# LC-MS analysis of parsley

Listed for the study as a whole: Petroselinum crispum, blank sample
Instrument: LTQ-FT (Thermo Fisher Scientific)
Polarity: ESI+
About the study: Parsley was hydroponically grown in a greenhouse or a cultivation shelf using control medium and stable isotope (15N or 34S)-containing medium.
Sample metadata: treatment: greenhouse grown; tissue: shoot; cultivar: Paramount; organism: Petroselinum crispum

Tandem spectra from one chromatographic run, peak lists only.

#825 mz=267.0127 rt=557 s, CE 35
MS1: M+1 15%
Top (70-100%)	225.845
Mid (10-30%)	243.825 221.047
Low (0-10%)	250.921 249.167 248.189 239.060 223.167 210.763 205.166

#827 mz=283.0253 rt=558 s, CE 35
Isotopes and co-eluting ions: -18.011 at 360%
Top (70-100%)	242.020
Mid (10-30%)	259.820
Low (0-10%)	265.124 259.101 247.305 238.981 237.134 177.136 133.093

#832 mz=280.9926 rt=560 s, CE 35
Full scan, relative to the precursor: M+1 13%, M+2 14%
Top (70-100%)	241.951
Mid (10-30%)	259.881
Low (0-10%)	265.268 259.243 247.311 237.156 133.016

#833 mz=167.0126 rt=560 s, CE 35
Top (70-100%)	125.890
Low (0-10%)	149.032 143.892

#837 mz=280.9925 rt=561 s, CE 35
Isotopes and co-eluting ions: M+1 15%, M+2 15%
Top (70-100%)	241.940
Mid (10-30%)	259.828
Low (0-10%)	265.120 254.927 247.221 238.954 236.954 134.989 133.151 109.134

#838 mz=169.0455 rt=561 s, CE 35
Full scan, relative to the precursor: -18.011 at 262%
Top (70-100%)	127.911
Low (0-10%)	145.916

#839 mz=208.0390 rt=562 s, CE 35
Top (70-100%)	167.025
Mid (10-30%)	161.891
Low (0-10%)	187.131 184.993 164.121 151.819 151.044 147.856 138.040 132.947

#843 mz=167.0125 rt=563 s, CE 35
Top (70-100%)	125.874
Low (0-10%)	143.637

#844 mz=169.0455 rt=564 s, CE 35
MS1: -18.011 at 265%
Top (70-100%)	127.890
Low (0-10%)	145.915

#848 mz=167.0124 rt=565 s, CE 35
Top (70-100%)	125.831
Low (0-10%)	146.200 143.853

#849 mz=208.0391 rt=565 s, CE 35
Top (70-100%)	166.885
Mid (10-30%)	195.908 187.018 184.848 162.003
Low (0-10%)	204.970 190.129 164.017 152.168 133.129

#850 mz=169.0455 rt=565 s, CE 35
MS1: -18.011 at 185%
Top (70-100%)	127.881
Low (0-10%)	145.890

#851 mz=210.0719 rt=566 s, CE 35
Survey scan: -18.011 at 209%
Top (70-100%)	169.001
High (30-70%)	191.961 189.075
Mid (10-30%)	197.792 187.026 181.783 165.915 163.970
Low (0-10%)	194.864 193.156

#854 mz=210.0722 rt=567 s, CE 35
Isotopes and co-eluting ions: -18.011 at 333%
Top (70-100%)	169.105
High (30-70%)	192.078 189.178 186.929
Mid (10-30%)	193.076 182.055 166.145 163.952
Low (0-10%)	174.054 154.121

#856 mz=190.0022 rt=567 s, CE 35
Top (70-100%)	168.922 129.982
High (30-70%)	172.046 160.931 144.178 143.147
Mid (10-30%)	177.883 171.149 161.974 149.000

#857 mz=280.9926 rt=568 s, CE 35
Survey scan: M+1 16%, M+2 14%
Top (70-100%)	241.994
Mid (10-30%)	259.718 237.145
Low (0-10%)	265.264 254.922 253.174 247.138 180.168 177.068 133.026

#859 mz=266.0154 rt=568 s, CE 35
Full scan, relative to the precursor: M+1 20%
Top (70-100%)	224.888
Mid (10-30%)	242.876
Low (0-10%)	242.192 222.177 220.043 180.224

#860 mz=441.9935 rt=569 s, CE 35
Top (70-100%)	395.869 329.030
High (30-70%)	382.974
Low (0-10%)	424.010 418.737 413.790 399.028 327.042 312.866 214.926

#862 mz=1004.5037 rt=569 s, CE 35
Top (70-100%)	458.613
High (30-70%)	884.504 874.716

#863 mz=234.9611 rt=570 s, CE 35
Top (70-100%)	217.150
High (30-70%)	189.004
Mid (10-30%)	206.998 198.111 179.074 122.103
Low (0-10%)	216.091 192.941 104.990 87.996

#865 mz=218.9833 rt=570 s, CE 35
Top (70-100%)	173.037
High (30-70%)	174.837
Mid (10-30%)	200.934 190.900
Low (0-10%)	209.018 195.170 159.043 144.865 121.973 121.059

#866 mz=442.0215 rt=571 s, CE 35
Top (70-100%)	328.859
High (30-70%)	395.994 382.874
Mid (10-30%)	214.902
Low (0-10%)	423.990 400.881 400.034 399.294 345.429 327.043

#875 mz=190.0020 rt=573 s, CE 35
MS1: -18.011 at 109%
Top (70-100%)	169.219 130.003
High (30-70%)	161.005 143.010
Mid (10-30%)	171.996 160.130 156.980 146.932 144.005 133.041

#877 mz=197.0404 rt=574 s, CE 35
Top (70-100%)	153.070
High (30-70%)	185.099 179.108 169.033 150.949
Mid (10-30%)	156.009 118.908 104.999
Low (0-10%)	165.140 84.897

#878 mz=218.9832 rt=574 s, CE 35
Top (70-100%)	173.014
High (30-70%)	174.812
Mid (10-30%)	200.998 190.965
Low (0-10%)	202.912 197.090 195.177 177.948 159.092 128.964

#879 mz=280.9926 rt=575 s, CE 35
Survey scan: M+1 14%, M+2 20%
Top (70-100%)	241.921
Mid (10-30%)	259.742
Low (0-10%)	265.261 253.042 247.237 237.136 180.229 177.051 121.102 94.898

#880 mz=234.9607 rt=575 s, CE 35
Top (70-100%)	217.172
High (30-70%)	188.952
Mid (10-30%)	179.052
Low (0-10%)	230.212 214.013 207.002 198.155 190.983 136.097 105.052

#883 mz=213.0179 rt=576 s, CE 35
Top (70-100%)	195.067 182.984 167.062
High (30-70%)	200.854 168.944
Mid (10-30%)	192.013 172.039 170.903 169.794 148.924

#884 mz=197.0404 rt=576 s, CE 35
Top (70-100%)	152.911
High (30-70%)	168.992
Mid (10-30%)	184.852 179.062 155.977 155.041 151.999 150.964
Low (0-10%)	167.041 105.055

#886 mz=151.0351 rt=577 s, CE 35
Top (70-100%)	109.909
Low (0-10%)	127.851
